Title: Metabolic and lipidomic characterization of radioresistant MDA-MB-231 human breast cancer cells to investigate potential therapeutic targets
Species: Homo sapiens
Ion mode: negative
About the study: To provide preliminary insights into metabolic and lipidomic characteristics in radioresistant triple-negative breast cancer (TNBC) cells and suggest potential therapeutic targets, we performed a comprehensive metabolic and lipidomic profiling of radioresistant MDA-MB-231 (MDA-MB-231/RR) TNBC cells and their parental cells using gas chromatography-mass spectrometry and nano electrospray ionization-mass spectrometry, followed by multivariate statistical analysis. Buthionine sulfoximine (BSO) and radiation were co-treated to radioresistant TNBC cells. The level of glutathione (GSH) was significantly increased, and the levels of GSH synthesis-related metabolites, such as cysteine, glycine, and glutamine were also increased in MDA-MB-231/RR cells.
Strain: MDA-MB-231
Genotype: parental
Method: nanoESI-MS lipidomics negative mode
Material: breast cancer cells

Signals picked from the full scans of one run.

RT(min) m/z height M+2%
0.99 1090.5 2.3e3 -
1.00 609.5 4.2e3 -
1.00 595.6 3.2e3 -
1.00 1067.3 3.0e3 -
1.00 539.9 2.9e3 -
1.00 634.7 2.3e3 -
1.00 791.4 2.3e3 -
1.00 642.1 2.2e3 -
1.00 548.6 2.2e3 -
1.00 888.6 3.6e3 -
1.00 750.6 2.9e3 -
1.00 775.6 2.9e3 -
1.00 648.1 2.0e3 -
1.00 747.6 5.5e3 -
1.00 589.5 3.1e3 -
1.00 776.5 2.7e3 -
1.00 1039.6 2.2e3 -
1.00 616.0 5.1e3 -
1.00 539.1 5.0e3 -
1.00 511.1 4.7e3 -
1.00 609.2 4.4e3 -
1.00 589.1 3.6e3 -
1.00 510.1 3.2e3 -
1.00 635.1 2.5e3 -
1.00 1042.7 2.2e3 -
1.00 745.6 2.2e3 -
1.00 749.6 2.1e3 -
1.00 567.2 4.2e3 -
1.00 577.4 4.1e3 -
1.00 534.2 4.0e3 -
1.00 1066.6 3.3e3 -
1.00 640.1 3.2e3 -
1.00 831.8 2.4e3 -
1.01 807.3 4.6e3 -
1.01 818.2 3.7e3 -
1.01 889.6 3.3e3 -
1.01 567.5 3.2e3 -
1.01 599.9 3.2e3 -
1.01 557.3 2.2e3 -
1.01 509.1 4.8e3 -
1.01 861.7 4.2e3 -
1.01 596.4 4.9e3 -
1.01 592.1 4.5e3 -
1.01 844.4 2.3e3 -
1.01 626.2 2.2e3 -
1.01 836.5 4.7e3 -
1.01 1040.6 3.5e3 -
1.01 834.6 3.3e3 -
1.01 719.6 3.2e3 -
1.01 775.6 2.7e3 -
1.01 622.3 2.7e3 -
1.01 614.3 2.7e3 -
1.01 820.5 2.2e3 -
1.02 615.7 4.1e3 -
1.02 550.1 4.0e3 -
1.02 600.2 3.3e3 -
1.02 804.5 2.6e3 -
1.02 612.2 5.2e3 -
1.02 783.8 3.2e3 -
1.02 626.2 2.3e3 -
1.02 557.1 3.7e3 -
1.02 1067.6 2.9e3 -
1.02 632.9 2.8e3 -
1.02 618.0 2.5e3 -
1.02 1087.1 2.3e3 -
1.02 1058.5 2.3e3 -
1.02 785.3 5.2e3 -
1.02 484.3 2.5e3 -
1.02 1041.0 2.3e3 -
1.02 858.6 2.1e3 -
1.02 592.2 4.8e3 -
1.02 790.5 4.6e3 -
1.02 817.6 2.1e3 -
1.02 1065.5 2.1e3 -
1.02 813.4 2.1e3 -
1.03 888.6 4.1e3 -
1.03 588.4 3.5e3 -
1.03 718.6 3.5e3 -
1.03 597.3 3.4e3 -
1.03 758.9 3.1e3 -
1.03 550.9 2.7e3 -
1.03 832.4 2.4e3 -
1.03 833.5 2.9e3 -
1.03 569.2 2.6e3 -
1.03 1068.6 2.6e3 -
1.03 589.4 3.1e3 -
1.03 1038.6 2.8e3 -
1.03 859.6 2.5e3 -
1.03 512.2 2.4e3 -
1.03 845.5 2.1e3 -
1.03 863.2 2.8e3 -
1.03 641.1 2.5e3 -
1.03 616.3 4.9e3 -
1.03 758.2 4.1e3 -
1.03 582.1 3.8e3 -
1.03 613.9 3.5e3 -
1.03 567.9 3.3e3 -
1.03 748.8 3.2e3 -
1.03 773.5 2.6e3 -
1.03 1069.4 2.1e3 -
1.04 508.6 3.3e3 -
1.04 833.6 3.1e3 -
1.04 1012.5 2.9e3 -
1.04 601.1 2.2e3 -
1.04 1089.7 2.1e3 -
1.04 721.7 2.1e3 -
1.04 818.6 4.7e3 -
1.04 1066.6 3.2e3 -
1.04 606.1 2.8e3 -
1.04 1063.5 2.2e3 -
1.04 785.0 4.3e3 -
1.04 757.6 2.9e3 -
1.04 639.5 2.2e3 -
1.04 618.0 3.2e3 -
1.04 792.5 2.9e3 -
1.04 750.5 2.8e3 -
1.04 722.5 2.5e3 -
1.04 745.6 2.2e3 -
1.05 886.6 4.7e3 -
1.05 808.7 4.0e3 -
1.05 789.9 3.6e3 -
1.05 889.6 3.0e3 -
1.05 634.2 2.6e3 -
1.05 766.6 2.6e3 -
1.05 1014.6 2.4e3 -
1.05 565.7 4.9e3 -
1.05 759.4 4.2e3 -
1.05 612.4 4.1e3 -
1.05 609.8 3.9e3 -
1.05 861.5 3.8e3 -
1.05 837.5 3.0e3 -
1.05 834.8 2.2e3 -
1.05 1069.5 2.1e3 -
1.05 539.1 5.5e3 -
1.05 835.9 3.2e3 -
1.05 632.9 3.0e3 -
1.05 748.6 5.5e3 -
1.05 538.3 4.6e3 -
1.05 1012.7 2.3e3 -
1.05 556.3 2.1e3 -
1.05 590.2 5.1e3 -
1.05 789.6 5.0e3 -
1.05 581.1 2.7e3 -
1.05 512.2 2.7e3 -
1.05 746.5 2.6e3 -
1.05 641.8 2.5e3 -
1.05 641.3 2.3e3 -
1.05 1036.6 2.1e3 -
1.06 595.2 5.3e3 -
1.06 819.4 3.4e3 -
1.06 774.2 2.5e3 -
1.06 862.5 2.4e3 -
1.06 832.8 2.3e3 -
1.06 1069.9 2.1e3 -
1.06 1038.2 2.0e3 -
1.06 836.6 3.4e3 -
1.06 1040.6 3.3e3 -
1.06 549.8 3.1e3 -
1.06 644.0 2.1e3 -
1.06 1065.1 2.0e3 -
1.06 587.5 5.1e3 -
1.06 552.2 3.8e3 -
1.06 805.5 3.7e3 -
1.06 719.6 2.5e3 -
1.06 1062.4 2.4e3 -
1.06 791.5 2.4e3 -
1.06 580.6 3.0e3 -
1.06 591.5 2.9e3 -
1.06 776.5 2.7e3 -
1.06 747.6 5.5e3 -
1.06 761.3 5.5e3 -
1.06 509.1 5.2e3 -
1.06 539.4 4.4e3 -
1.06 591.1 3.1e3 -
1.06 732.3 2.4e3 -
1.06 614.9 2.3e3 -
1.06 1067.6 2.0e3 -
1.07 578.2 4.9e3 -
1.07 1068.1 3.0e3 -
1.07 614.1 3.0e3 -
1.07 1089.6 2.1e3 -
1.07 623.8 2.1e3 -
1.07 719.8 2.1e3 -
1.07 606.8 3.8e3 -
1.07 576.1 3.7e3 -
1.07 507.3 3.0e3 -
1.07 633.2 3.0e3 -
1.07 632.1 2.6e3 -
1.07 549.5 2.2e3 -
1.07 599.4 2.1e3 -
1.07 568.2 5.5e3 -
1.07 809.2 3.6e3 -
1.07 598.0 3.1e3 -
1.07 812.4 2.9e3 -
1.07 831.4 2.9e3 -
1.07 599.2 2.2e3 -
1.07 631.9 2.2e3 -
1.07 1062.7 2.1e3 -
1.07 627.3 2.0e3 -
1.07 807.2 5.0e3 -
